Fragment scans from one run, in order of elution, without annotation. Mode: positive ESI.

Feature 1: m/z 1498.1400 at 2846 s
{748.7783, 1000}|{795.6109, 526}|{751.7616, 418}|{737.6116, 356}|{736.6158, 323}|{794.5974, 306}|{749.6986, 302}|{732.6257, 286}|{750.7046, 255}|{764.6493, 215}|{746.5651, 200}|{763.8242, 175}|{770.6546, 163}|{734.4849, 162}|{678.4297, 159}|{721.5970, 148}|{934.1050, 142}|{722.9390, 141}|{724.9496, 121}|{1462.1395, 120}|{716.6451, 119}|{747.7239, 115}|{718.7365, 110}|{782.8002, 106}|{919.0306, 104}|{1439.4520, 104}|{735.5682, 98}|{767.7772, 90}|{754.5896, 81}|{1498.1462, 78}|{856.5408, 77}|{1384.0255, 77}|{796.7437, 74}|{915.6990, 73}|{766.3853, 66}|{704.9039, 59}

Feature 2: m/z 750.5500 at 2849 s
{364.2466, 1000}|{390.2881, 657}|{392.2690, 454}|{387.2814, 444}|{732.5776, 344}|{184.0408, 311}|{361.2857, 136}|{609.5654, 126}|{185.1125, 125}|{359.2375, 107}|{186.0531, 89}|{365.2750, 53}|{266.3152, 30}

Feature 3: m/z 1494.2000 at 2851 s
{747.6468, 1000}|{746.6517, 684}|{748.6309, 668}|{761.6420, 199}|{760.6188, 187}|{720.6169, 123}|{774.6216, 120}|{762.7192, 116}|{734.6036, 110}|{930.7166, 85}|{1435.2218, 71}|{931.6721, 59}|{929.6786, 49}|{773.6385, 44}|{749.6681, 35}|{721.5682, 35}|{775.6548, 29}|{745.7206, 26}|{788.7392, 24}|{772.7088, 23}|{719.5962, 22}|{722.5971, 21}

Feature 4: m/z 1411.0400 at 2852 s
{692.6843, 1000}|{693.7004, 687}|{719.5798, 589}|{665.6158, 307}|{721.7073, 157}|{747.6339, 155}|{691.7581, 154}|{1411.0277, 108}|{690.5983, 107}|{777.5984, 99}|{720.5142, 77}|{905.8013, 75}|{706.5536, 74}|{679.9375, 71}|{733.7706, 63}|{694.6169, 54}|{1130.9369, 51}|{1265.6254, 43}|{875.5040, 39}|{802.5978, 36}

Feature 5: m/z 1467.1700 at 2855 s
{747.6495, 1000}|{720.6263, 841}|{746.6127, 833}|{721.6157, 793}|{761.6517, 186}|{760.6521, 140}|{735.6453, 134}|{734.6442, 122}|{1408.1554, 111}|{748.6200, 100}|{930.7299, 84}|{904.7422, 71}|{929.6830, 70}|{719.7419, 70}|{903.6981, 61}|{749.6389, 55}|{722.6381, 42}|{718.6702, 26}|{707.6102, 22}

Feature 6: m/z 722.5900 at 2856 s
{184.0251, 1000}|{663.4620, 489}|{185.0098, 308}|{186.0449, 135}|{364.2472, 73}|{607.4194, 28}|{664.0966, 25}|{359.3243, 21}

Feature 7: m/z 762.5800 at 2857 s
{184.0462, 1000}|{185.0227, 267}|{186.0082, 100}

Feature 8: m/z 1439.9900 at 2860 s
{720.6384, 1000}|{721.6548, 166}|{734.6661, 151}|{903.7814, 106}|{719.7162, 99}|{722.6740, 65}|{1381.1462, 39}|{718.6752, 35}

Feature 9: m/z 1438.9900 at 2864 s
{720.5895, 1000}|{721.6093, 852}|{719.6351, 672}|{718.6649, 666}|{732.6104, 144}|{735.6870, 140}|{734.6642, 130}|{733.6418, 128}|{747.7028, 121}|{901.7263, 111}|{1380.1621, 104}|{746.5200, 94}|{692.7269, 72}|{904.7709, 56}|{903.7618, 55}|{902.8346, 40}|{722.6426, 29}|{693.6559, 25}|{761.7944, 22}|{760.6188, 21}

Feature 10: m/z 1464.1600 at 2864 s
{746.6278, 1000}|{718.6011, 571}|{720.6104, 378}|{744.6265, 270}|{732.6080, 134}|{760.6287, 120}|{1405.1177, 76}|{901.6582, 61}|{929.6802, 51}|{758.6116, 49}|{745.8536, 39}|{734.6381, 37}|{719.5759, 35}|{927.7932, 29}|{747.6738, 26}

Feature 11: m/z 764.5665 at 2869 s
{102.1270, 1000}|{184.0719, 455}|{186.0761, 124}|{185.0755, 123}|{387.2864, 80}|{495.2326, 26}|{187.0795, 25}

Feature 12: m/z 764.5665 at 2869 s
{378.2798, 1000}|{184.0340, 707}|{623.5482, 585}|{387.2972, 441}|{185.0401, 224}|{746.5948, 191}|{392.2873, 181}|{186.0282, 164}|{404.3207, 148}|{663.4661, 132}|{579.6123, 60}|{373.3814, 55}|{406.4073, 54}|{187.0671, 39}|{379.2834, 31}|{361.2219, 26}|{705.5389, 24}|{721.5153, 20}

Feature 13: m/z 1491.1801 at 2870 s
{747.6517, 1000}|{746.6306, 995}|{745.6192, 645}|{744.6208, 620}|{773.7231, 195}|{772.6425, 156}|{761.7058, 143}|{760.6576, 126}|{718.5997, 122}|{759.6569, 119}|{758.6243, 117}|{1432.2164, 111}|{719.6168, 110}|{928.6680, 86}|{720.6900, 82}|{771.6426, 81}|{930.7098, 58}|{770.6399, 52}|{927.6738, 50}|{721.6145, 50}|{929.7557, 46}|{732.6695, 27}|{786.6649, 22}|{748.6121, 22}

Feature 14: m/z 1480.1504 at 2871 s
{720.6368, 1000}|{760.6171, 761}|{746.6397, 387}|{734.6127, 347}|{774.6274, 137}|{943.6802, 102}|{748.6074, 101}|{1421.1249, 76}|{761.6188, 68}|{747.6182, 67}|{719.6396, 62}|{762.5946, 41}|{733.6025, 40}|{718.6652, 34}|{903.7356, 34}|{917.6816, 30}|{721.6265, 25}|{732.7145, 23}

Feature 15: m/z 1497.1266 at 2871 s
{184.0716, 1000}|{185.0754, 192}|{327.0690, 125}|{186.0767, 80}|{1247.8929, 68}|{1136.0789, 65}|{768.6137, 65}|{535.6593, 64}|{1160.6569, 63}|{462.1586, 63}|{801.4712, 62}|{172.8214, 61}|{107.8689, 61}|{754.6428, 59}|{93.0326, 56}|{409.9421, 54}|{155.9758, 52}

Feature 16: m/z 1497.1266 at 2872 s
{748.6863, 1000}|{749.6418, 874}|{750.6619, 635}|{747.6176, 557}|{721.6840, 391}|{735.5905, 358}|{762.6863, 333}|{736.7410, 315}|{776.7117, 310}|{775.7133, 256}|{722.7413, 223}|{761.7728, 200}|{723.6719, 189}|{751.7031, 162}|{775.0569, 159}|{763.7133, 151}|{720.4701, 98}|{734.8066, 97}|{834.7904, 88}|{777.6246, 86}|{737.6935, 82}|{760.5723, 76}|{794.6987, 71}|{1438.2889, 68}|{977.6466, 67}|{746.6388, 62}|{764.6619, 60}|{308.0925, 57}|{959.7728, 52}|{934.8447, 48}|{790.8016, 47}|{930.4341, 47}|{765.6305, 47}|{958.7455, 45}|{497.2863, 41}|{833.7552, 39}

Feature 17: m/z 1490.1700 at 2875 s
{746.6653, 1000}|{744.6507, 552}|{772.7043, 170}|{760.6625, 110}|{720.6436, 109}|{758.6711, 103}|{718.6251, 82}|{927.7725, 68}|{770.6654, 64}|{929.7848, 61}|{1431.2140, 58}|{745.6950, 42}|{747.3207, 32}|{786.8434, 29}

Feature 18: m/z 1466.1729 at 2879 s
{746.6602, 1000}|{720.6359, 875}|{760.6533, 164}|{734.6498, 128}|{1407.2898, 77}|{747.6423, 68}|{929.6982, 68}|{903.7098, 67}|{721.5956, 58}|{748.7062, 37}|{719.7328, 33}|{745.8351, 31}

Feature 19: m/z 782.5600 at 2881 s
{723.5323, 1000}|{184.0303, 684}|{627.5809, 550}|{641.6002, 334}|{599.5556, 162}|{724.5538, 45}

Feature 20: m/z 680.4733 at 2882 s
{663.5241, 1000}|{662.5650, 761}|{624.5173, 642}|{184.1591, 150}|{606.3621, 129}|{620.5778, 119}|{568.3439, 113}|{608.3853, 73}|{547.4775, 67}|{397.3488, 67}|{544.4364, 65}|{349.3596, 61}|{518.8856, 61}|{358.0733, 57}|{187.1081, 56}|{553.3757, 53}|{551.2757, 53}|{537.9017, 48}|{490.4957, 36}|{626.1636, 33}|{557.5809, 29}|{396.2208, 25}

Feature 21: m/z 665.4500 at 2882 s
{497.2678, 1000}|{496.2650, 768}|{553.3304, 599}|{552.3273, 277}|{440.2033, 147}|{441.2057, 144}|{495.2603, 135}|{609.3922, 122}|{439.1988, 44}

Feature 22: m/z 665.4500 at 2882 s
{609.4243, 1000}|{608.5306, 243}|{553.3550, 123}|{552.3734, 55}|{610.1650, 45}

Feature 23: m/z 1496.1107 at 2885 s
{748.6367, 1000}|{749.6500, 859}|{747.6487, 834}|{721.6174, 310}|{761.6691, 302}|{746.6630, 290}|{762.7214, 264}|{750.7396, 248}|{775.6614, 231}|{722.6027, 177}|{774.6293, 173}|{720.7280, 172}|{735.5975, 165}|{736.5873, 141}|{776.7021, 119}|{734.5684, 111}|{931.8608, 95}|{1437.2349, 87}|{760.6367, 78}|{763.8362, 72}|{933.7401, 63}|{773.6486, 48}|{723.5667, 48}|{932.8381, 47}|{764.7349, 47}|{958.7772, 35}|{959.8024, 32}|{1436.3716, 31}|{788.7251, 28}|{930.8508, 27}|{790.6631, 26}|{789.6929, 21}

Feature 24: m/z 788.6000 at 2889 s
{183.9921, 1000}|{184.9834, 178}|{603.5507, 123}|{185.9823, 50}

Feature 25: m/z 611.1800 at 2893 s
{356.0676, 1000}|{355.0672, 742}|{285.0077, 365}|{221.0827, 261}|{286.0078, 250}|{299.0597, 190}|{149.0437, 186}|{300.0598, 157}|{239.0931, 150}|{222.0830, 143}|{281.0491, 132}|{401.9819, 104}|{282.0495, 102}|{416.0337, 91}|{419.9927, 77}|{240.0940, 72}|{400.9819, 62}|{91.0569, 56}|{167.0543, 51}|{345.9741, 50}|{344.9738, 47}|{415.0330, 43}|{418.9933, 35}|{498.2733, 32}|{150.0426, 30}|{268.9765, 27}|{266.9964, 22}|{225.0407, 22}|{497.2669, 22}

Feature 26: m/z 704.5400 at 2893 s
{184.0721, 1000}|{340.2904, 183}|{341.2930, 114}|{339.2870, 109}|{185.0757, 93}|{267.2855, 55}|{266.2821, 49}|{124.9990, 33}|{365.2619, 32}|{95.0850, 32}|{135.1158, 25}|{97.1006, 25}|{121.1002, 24}|{364.2578, 23}

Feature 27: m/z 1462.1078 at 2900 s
{744.6611, 1000}|{718.6619, 903}|{746.7384, 472}|{716.6641, 456}|{720.6130, 230}|{732.7457, 123}|{760.6483, 87}|{772.7774, 83}|{742.7012, 79}|{758.5500, 71}|{901.8927, 69}|{730.6379, 63}|{927.7148, 54}|{884.7894, 53}|{1403.1653, 50}|{925.8787, 50}|{719.4316, 50}|{692.7880, 44}|{829.7760, 37}|{743.7588, 36}|{761.8088, 36}|{690.6635, 35}|{704.6842, 35}|{745.6665, 32}|{770.5980, 29}|{955.8131, 28}|{747.3875, 27}|{683.6226, 25}|{827.0159, 25}

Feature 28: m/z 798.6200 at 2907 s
{184.0414, 1000}|{185.0087, 207}|{755.5535, 189}|{657.6048, 53}|{186.0260, 47}|{739.6202, 35}|{675.6842, 20}

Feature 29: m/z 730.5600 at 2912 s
{391.2512, 1000}|{392.2454, 613}|{390.2621, 578}|{712.5786, 272}|{340.2524, 205}|{589.5606, 165}|{184.0009, 153}|{339.2468, 121}|{341.2657, 120}

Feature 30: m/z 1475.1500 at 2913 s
{772.7236, 1000}|{703.7208, 729}|{759.7379, 516}|{771.6123, 463}|{734.6182, 382}|{955.7452, 380}|{745.6640, 304}|{719.7922, 275}|{731.7777, 252}|{940.5275, 246}|{769.6766, 244}|{825.6482, 240}|{732.7939, 208}|{744.7718, 196}|{927.6880, 170}|{743.4672, 163}|{720.7397, 160}|{705.9895, 157}|{875.8651, 155}|{707.7692, 142}|{796.8459, 128}|{717.3623, 122}|{683.6668, 118}|{816.7053, 118}|{762.4766, 117}|{828.8600, 107}|{773.6369, 103}|{1055.9810, 98}|{746.6411, 80}|{995.9015, 77}|{755.5203, 74}|{1234.9781, 66}|{770.6885, 58}|{799.8508, 52}|{664.5864, 50}

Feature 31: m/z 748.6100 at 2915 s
{184.0048, 1000}|{184.9981, 269}|{364.2308, 115}|{186.0180, 102}|{385.2489, 42}

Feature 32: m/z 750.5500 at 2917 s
{364.2527, 1000}|{390.2827, 637}|{387.2903, 437}|{392.2945, 409}|{732.5689, 326}|{707.5280, 259}|{184.0333, 208}|{361.2805, 163}|{359.2538, 120}|{609.5515, 116}|{185.0340, 83}|{186.0307, 71}|{365.2592, 48}|{266.2587, 28}|{412.3179, 25}

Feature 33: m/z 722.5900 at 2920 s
{184.0719, 1000}|{185.0755, 261}|{186.0761, 112}|{124.9988, 35}

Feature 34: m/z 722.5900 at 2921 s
{184.0074, 1000}|{184.9913, 321}|{663.4751, 144}|{185.9867, 124}|{364.2369, 72}|{359.2540, 22}

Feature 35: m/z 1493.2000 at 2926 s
{747.6509, 1000}|{746.6420, 994}|{761.6666, 216}|{760.6621, 198}|{773.6761, 95}|{930.7192, 92}|{1434.2666, 87}|{772.6831, 85}|{720.6539, 80}|{929.7057, 77}|{721.6372, 68}|{733.6202, 66}|{732.7095, 54}|{748.6724, 38}|{774.6820, 30}

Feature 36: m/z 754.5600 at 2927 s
{393.2886, 1000}|{392.2980, 667}|{394.2812, 606}|{613.5818, 448}|{736.5891, 332}|{362.2562, 255}|{363.2689, 179}|{361.2601, 146}|{695.4802, 48}|{365.2460, 47}|{390.3000, 39}|{364.2383, 38}|{391.3367, 23}|{735.8472, 22}|{366.2504, 21}

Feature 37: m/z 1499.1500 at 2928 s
{796.6470, 1000}|{979.7657, 748}|{703.6998, 373}|{810.8701, 188}|{718.5835, 141}|{792.7047, 119}|{737.5723, 109}|{724.8844, 109}|{782.7720, 96}|{949.6403, 95}|{977.8326, 94}|{763.7673, 89}|{1481.2899, 85}|{751.8118, 79}|{1079.7565, 76}|{707.5706, 69}|{812.3497, 68}|{746.5068, 65}|{704.6566, 60}|{809.6085, 58}|{1353.1088, 49}|{793.7452, 49}|{886.5961, 48}|{976.8386, 48}|{732.6510, 46}|{898.7306, 44}|{884.7418, 44}|{766.5264, 42}|{1337.0156, 40}|{951.7731, 36}|{919.8344, 36}|{795.4862, 36}|{735.4930, 35}|{1019.9287, 33}|{762.9504, 33}|{760.5018, 32}

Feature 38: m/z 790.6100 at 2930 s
{605.6138, 1000}|{184.0549, 635}|{649.5568, 177}|{185.0566, 176}|{406.3265, 66}|{186.0466, 60}|{747.5785, 49}|{731.5974, 22}|{385.3331, 21}

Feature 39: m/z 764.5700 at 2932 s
{378.2459, 1000}|{623.5190, 621}|{184.0018, 448}|{387.2567, 421}|{406.2868, 302}|{746.5657, 240}|{184.9834, 156}|{186.0098, 111}|{579.5404, 93}|{404.2673, 81}|{359.2922, 65}|{392.2755, 55}|{379.2515, 36}|{187.0100, 30}|{705.5563, 26}|{373.3762, 23}|{578.5984, 22}|{361.3306, 22}

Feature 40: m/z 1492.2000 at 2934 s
{746.6338, 1000}|{760.6235, 261}|{772.6241, 106}|{720.6039, 89}|{929.6737, 83}|{732.5688, 76}|{1433.2091, 57}|{747.6461, 57}|{748.6107, 34}|{745.6165, 30}|{786.6874, 28}|{734.5917, 24}|{774.7282, 24}

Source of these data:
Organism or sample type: Homo sapiens
Instrument: LTQ Orbitrap Velos
Preparation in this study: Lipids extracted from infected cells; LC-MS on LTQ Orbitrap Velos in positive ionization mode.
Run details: strain: 2B4; treatment: icSARS-CoV delta ORF6 mutant infection; material: cells; dose: MOI 5; method: lipidomics, positive ionization, LTQ Orbitrap Velos; time: 0 h post-infection
Dataset: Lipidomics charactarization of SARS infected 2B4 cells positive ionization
